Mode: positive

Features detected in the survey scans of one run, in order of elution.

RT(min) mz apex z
11.20 288.633 1.1e1 -
11.20 101.505 6.1e0 -
11.21 102.094 1.5e1 -
11.22 155.002 2.8e1 -
11.22 619.254 1.4e1 -
11.22 112.963 1.3e1 -
11.23 184.994 2.3e1 -
11.24 111.985 1.4e1 -
11.25 184.077 7.1e0 -
11.26 596.310 1.1e1 -
11.26 287.634 1.1e1 -
11.26 112.522 1.3e1 -
11.27 580.289 4.1e1 -
11.27 140.965 7.1e0 -
11.28 130.970 2.7e1 -
11.28 469.242 1.9e1 -
11.28 158.009 1.2e1 -
11.28 114.971 9.7e0 -
11.29 100.015 1.7e1 -
11.30 497.309 2.0e1 -
11.31 633.212 3.9e1 -
11.31 580.301 3.4e1 -
11.31 523.289 2.9e1 -
11.31 130.974 2.4e1 -
11.31 130.013 6.1e0 -
11.31 137.991 5.7e0 -
11.31 139.993 2.8e1 -
11.31 101.014 7.1e0 -
11.33 111.520 2.5e1 -
11.35 240.100 1.4e1 -
11.35 638.222 7.1e0 -
11.36 354.275 1.4e1 -
11.36 158.008 1.2e1 -
11.37 128.958 3.1e1 -
11.37 261.220 1.7e1 -
11.37 619.262 1.0e1 -
11.37 184.990 3.0e1 -
11.37 112.517 1.3e1 -
11.37 112.969 7.1e0 -
11.37 178.993 7.1e0 -
11.39 111.983 1.0e1 -
11.39 213.902 5.6e0 -
11.40 117.967 1.0e1 -
11.41 143.964 3.3e1 -
11.41 130.970 3.1e1 -
11.42 139.989 3.5e1 -
11.42 102.095 1.5e1 -
11.42 100.012 1.4e1 -
11.42 101.075 1.1e1 -
11.42 569.251 6.1e0 -
11.42 497.313 1.8e1 -
11.42 542.309 1.0e1 -
11.42 185.993 8.1e0 -
11.43 469.233 4.1e1 -
11.44 596.320 1.0e1 -
11.44 110.524 8.1e0 -
11.45 488.251 2.4e1 -
11.45 140.995 1.8e1 -
11.45 637.210 1.4e1 -
11.47 336.262 3.7e1 -
11.47 112.962 1.3e1 -
11.47 158.005 1.2e1 -
11.48 182.981 3.0e1 -
11.48 337.275 1.6e1 -
11.48 137.970 7.1e0 -
11.48 523.292 2.1e1 -
11.48 115.965 1.5e1 -
11.48 334.251 1.4e1 -
11.48 560.199 1.2e1 -
11.48 309.212 9.1e0 -
11.49 241.890 2.4e1 -
11.49 506.279 9.1e0 -
11.49 469.130 8.1e0 -
11.50 507.276 3.9e1 -
11.50 100.015 1.1e1 -
11.51 142.986 1.4e1 -
11.51 114.076 7.7e0 -
11.52 333.241 4.4e1 -
11.52 489.270 2.5e1 -
11.52 354.271 2.4e1 -
11.53 558.181 1.4e1 -
11.53 559.179 1.3e1 -
11.53 110.519 8.1e0 -
11.53 508.291 1.4e1 -
11.54 113.014 2.3e1 -
11.55 537.309 2.6e1 -
11.55 529.269 1.8e1 -
11.55 527.253 9.1e0 -
11.55 114.073 5.9e0 -
11.56 201.011 2.2e1 -
11.56 488.253 2.0e1 -
11.56 568.239 1.0e1 -
11.57 507.279 3.1e1 -
11.57 111.983 1.2e1 -
11.57 158.006 1.2e1 -
11.57 101.012 1.1e1 -
11.57 112.960 1.1e1 -
11.57 497.308 9.1e0 -
11.57 140.957 8.1e0 -
11.57 542.325 6.1e0 -
11.59 354.276 1.9e1 -
11.59 154.970 1.3e1 -
11.60 171.995 8.1e0 -
11.60 501.286 7.1e0 -
11.61 333.247 3.7e1 -
11.61 101.009 7.1e0 -
11.62 184.990 2.8e1 -
11.62 532.358 1.6e1 -
11.62 261.218 1.3e1 -
11.63 101.071 1.2e1 -
11.63 140.961 5.2e0 -
11.64 619.268 9.7e0 -
11.64 100.011 1.6e1 -
11.64 125.966 9.1e0 -
11.64 178.996 6.1e0 -
11.65 114.078 7.1e0 -
11.67 139.991 4.2e1 -
11.67 650.222 1.0e1 -
11.68 579.294 3.2e1 -
11.68 101.507 7.1e0 -
11.69 337.278 4.7e1 -
11.69 140.996 2.1e1 -
11.69 279.234 4.2e1 -
11.69 165.989 1.4e1 -
11.70 114.078 7.1e0 -
11.73 579.303 3.5e1 1
11.73 241.894 2.6e1 -
11.73 185.986 9.1e0 -
11.74 155.976 6.1e0 -
11.74 650.197 6.1e0 -
11.75 128.956 2.4e1 -
11.75 100.959 6.1e0 -
11.75 366.374 6.1e0 -
11.76 115.966 2.8e1 -
11.76 147.966 8.1e0 -
11.76 114.973 7.1e0 -
11.77 101.014 9.1e0 -
11.77 110.522 8.1e0 -
11.78 115.969 2.3e1 -
11.79 112.963 1.5e1 -
11.79 148.979 7.1e0 -
11.80 241.887 2.4e1 -
11.81 184.989 3.9e1 -
11.81 112.522 1.7e1 -
11.82 101.069 9.1e0 -
11.83 619.279 7.0e0 -
11.83 124.956 5.4e0 -
11.84 279.238 3.1e1 -
11.84 338.302 6.1e0 -
11.85 184.992 2.9e1 -
11.85 141.001 1.8e1 -
11.85 101.009 8.9e0 -
11.85 114.018 8.1e0 -
11.85 256.910 7.1e0 -
11.86 113.017 1.8e1 -
11.86 143.963 3.2e1 -
11.86 153.982 8.6e0 -
11.87 158.004 1.4e1 -
11.87 169.981 8.1e0 -
11.87 258.899 8.1e0 -
11.88 130.969 2.0e1 -
11.88 101.509 8.1e0 -
11.89 101.074 1.3e1 -
11.89 102.092 1.1e1 -
11.89 185.985 6.5e0 -
11.90 522.282 1.2e1 -
11.90 159.971 1.1e1 -
11.91 186.960 2.2e1 -
11.91 243.888 1.8e1 -
11.91 113.014 1.7e1 -
11.91 336.279 1.4e1 -
11.91 144.968 9.1e0 -
11.91 149.026 6.1e0 -
11.91 528.409 2.5e1 1
11.91 261.234 1.0e1 -
11.92 201.012 1.4e1 -
11.93 542.440 1.2e1 -
11.93 533.362 9.1e0 -
11.94 137.968 9.1e0 -
11.95 154.963 1.1e1 -
11.96 572.438 1.4e1 -
11.97 445.318 3.8e1 -
11.97 130.971 1.5e1 -
11.97 101.510 1.3e1 -
11.97 158.002 8.1e0 -
11.97 140.995 2.5e1 -
11.97 130.005 9.4e0 -
11.97 110.523 8.1e0 -
11.98 379.311 4.6e1 -
11.98 349.306 9.1e0 -
11.98 284.917 9.1e0 -
11.99 101.506 7.2e0 -
12.00 100.013 1.8e1 -
12.00 397.335 1.4e1 -
12.00 112.968 8.8e0 -
12.01 101.969 6.1e0 -
12.02 112.519 2.3e1 -
12.02 142.987 1.2e1 -
12.02 489.162 6.1e0 -
12.02 313.239 2.1e1 -
12.03 336.293 4.3e1 -
12.03 468.400 1.7e1 -
12.03 102.090 1.2e1 -
12.03 114.018 1.0e1 -
12.04 371.282 1.3e1 -
12.05 484.386 3.7e1 -
12.05 455.300 2.5e1 -
12.05 411.355 1.4e1 -
12.06 528.412 2.9e1 -
12.06 130.967 2.1e1 -
12.08 113.017 2.5e1 -
12.08 434.244 9.1e0 -
12.08 423.334 1.8e1 -
12.08 142.996 8.1e0 -
12.08 102.033 6.4e0 -
12.09 145.960 1.7e1 -
12.09 116.975 6.1e0 -
12.11 484.396 3.8e1 -
12.11 424.365 3.4e1 -
12.11 184.991 3.3e1 -
12.11 352.314 1.3e1 -
12.11 322.306 9.1e0 -
12.12 366.331 4.5e1 -
12.12 137.968 1.1e1 -
12.13 349.295 1.4e1 -
12.13 101.072 1.4e1 -
12.14 402.291 1.4e1 -
12.14 140.954 8.2e0 -
12.15 158.008 1.2e1 -
12.15 102.096 1.2e1 -
12.15 100.960 6.1e0 -
12.16 241.892 2.8e1 -
12.16 128.958 2.4e1 -
12.16 169.981 7.1e0 -
12.17 523.356 2.4e1 -
12.18 394.351 1.3e1 -
12.18 117.962 1.2e1 -
12.19 371.278 1.4e1 -
12.19 165.994 1.2e1 -
12.19 349.306 1.4e1 -
12.19 101.509 1.1e1 -
12.19 101.010 7.1e0 -
12.20 306.902 8.1e0 -
12.21 114.020 7.1e0 -
12.22 140.960 1.4e1 -
12.23 579.307 1.6e1 -
12.23 114.078 1.1e1 -
12.23 112.964 1.0e1 -
12.24 243.887 1.8e1 -
12.24 201.014 1.3e1 -
12.24 125.967 1.3e1 -
12.24 102.134 1.1e1 -
12.24 110.523 6.1e0 -
12.26 101.075 1.5e1 -
12.26 124.967 9.1e0 -
12.26 101.014 9.1e0 -
12.26 126.969 8.0e0 -
12.27 112.971 9.1e0 -
12.28 139.994 4.2e1 -
12.28 169.984 8.1e0 -
12.28 101.964 6.1e0 -
12.30 137.967 1.2e1 -
12.30 205.202 6.1e0 -
12.30 140.998 2.6e1 -
12.30 111.985 1.7e1 -
12.31 223.994 1.4e1 -
12.31 138.985 1.0e1 -
12.34 158.963 3.3e1 -
12.34 243.889 1.8e1 -
12.34 102.034 7.7e0 -
12.34 146.986 6.1e0 -
12.36 142.959 9.1e0 -
12.38 101.509 1.2e1 -
12.38 507.282 7.1e0 -
12.39 126.968 6.1e0 -
12.39 205.196 6.1e0 -
12.40 114.017 1.1e1 -
12.41 117.965 1.1e1 -
12.41 125.967 1.1e1 -
12.42 153.970 8.1e0 -
12.43 159.967 1.0e1 -
12.45 184.992 3.4e1 -
12.45 114.973 7.7e0 -
12.46 100.014 1.5e1 -
12.46 144.991 1.2e1 -
12.46 256.910 9.1e0 -
12.46 101.011 7.1e0 -
12.46 522.365 3.9e1 -
12.46 112.971 7.8e0 -
12.47 115.964 2.8e1 -
12.49 156.993 1.1e1 -
12.49 124.958 9.1e0 -
12.50 117.956 9.1e0 -
12.50 153.962 7.5e0 -
12.51 223.992 2.1e1 -
12.51 243.892 2.1e1 -
12.52 241.891 3.4e1 -
12.54 184.988 4.5e1 -
12.54 111.971 6.4e0 -
12.54 109.520 6.1e0 -
12.55 205.096 1.0e1 -
12.56 101.072 1.7e1 -
12.56 165.993 1.5e1 -
12.56 256.922 1.0e1 -
12.56 130.008 7.1e0 -
12.56 101.968 6.6e0 -
12.57 158.966 3.4e1 -
12.57 183.970 8.1e0 -
12.57 117.961 1.3e1 -
12.57 279.169 1.1e1 -
12.57 245.896 1.0e1 -
12.58 182.970 3.7e1 -
12.58 101.514 1.2e1 -
12.58 158.000 8.1e0 -
12.58 220.001 6.3e0 -
12.58 102.507 6.1e0 -
12.59 128.954 1.5e1 -
12.59 100.015 1.3e1 -
12.59 158.009 1.1e1 -
12.59 112.959 1.0e1 -
12.59 196.001 7.1e0 -
12.60 184.994 3.7e1 -
12.60 468.401 1.9e1 -
12.60 130.970 1.0e1 -
12.61 223.997 1.7e1 -
12.61 313.907 9.1e0 -
12.61 102.507 6.1e0 -
12.62 145.957 1.9e1 -
12.62 101.508 1.3e1 -
12.62 185.993 1.1e1 -
12.62 143.964 4.4e1 -
12.63 241.888 3.3e1 -
12.63 149.027 3.1e1 -
12.63 279.158 1.0e1 -
12.63 451.376 9.1e0 -
12.64 184.986 4.6e1 -
12.64 100.012 1.7e1 -
12.65 113.016 2.8e1 -
12.67 110.523 6.1e0 -
12.67 108.962 6.1e0 -
12.67 110.975 5.7e0 -
12.68 102.092 1.5e1 -
12.68 424.364 1.2e1 -
12.68 469.400 6.1e0 -
12.68 158.961 2.9e1 -
12.68 125.974 1.1e1 -
12.68 101.005 7.1e0 -
12.69 243.894 2.7e1 -
12.70 184.989 4.1e1 -
12.70 114.017 7.1e0 -
12.71 260.904 6.1e0 -
12.71 286.913 5.4e0 -
12.72 158.966 3.1e1 -
12.72 115.964 2.8e1 -
12.72 474.349 7.1e0 -
12.73 165.992 1.6e1 -
12.73 125.969 1.2e1 -
12.73 452.408 1.1e1 -
12.73 284.920 8.1e0 -
12.73 140.996 3.4e1 -
12.73 114.974 1.1e1 -
12.73 282.914 7.1e0 -
12.74 101.510 1.1e1 -
12.75 101.010 9.1e0 -
12.77 473.353 1.3e1 -
12.77 149.032 1.2e1 -
12.77 159.972 8.1e0 -
12.78 241.893 2.7e1 -
12.78 144.986 1.4e1 -
12.78 100.963 7.1e0 -
12.79 113.967 4.7e1 -
12.79 163.987 7.1e0 -
12.79 115.968 2.7e1 -
12.79 165.989 2.0e1 -
12.79 101.073 1.2e1 -
12.79 101.507 9.1e0 -
12.80 140.960 1.5e1 -
12.80 130.969 1.2e1 -
12.81 186.988 2.0e1 -
12.81 363.314 1.2e1 -
12.81 102.129 7.1e0 -
12.82 110.518 6.1e0 -
12.83 141.001 3.2e1 -
12.84 137.969 1.2e1 -
12.84 140.954 1.1e1 -
12.84 112.519 2.7e1 -
12.84 100.015 2.1e1 -
12.84 244.891 1.1e1 -
12.86 182.972 4.5e1 -
12.86 158.961 3.2e1 -
12.87 113.016 3.0e1 -
12.87 223.994 1.7e1 -
12.87 165.993 1.3e1 -
12.88 385.298 1.8e1 -
12.88 100.013 1.8e1 -
12.89 124.967 6.3e0 -
12.90 125.968 1.3e1 -
12.90 171.148 5.1e0 -
12.90 158.969 2.9e1 -
12.91 117.960 1.4e1 -
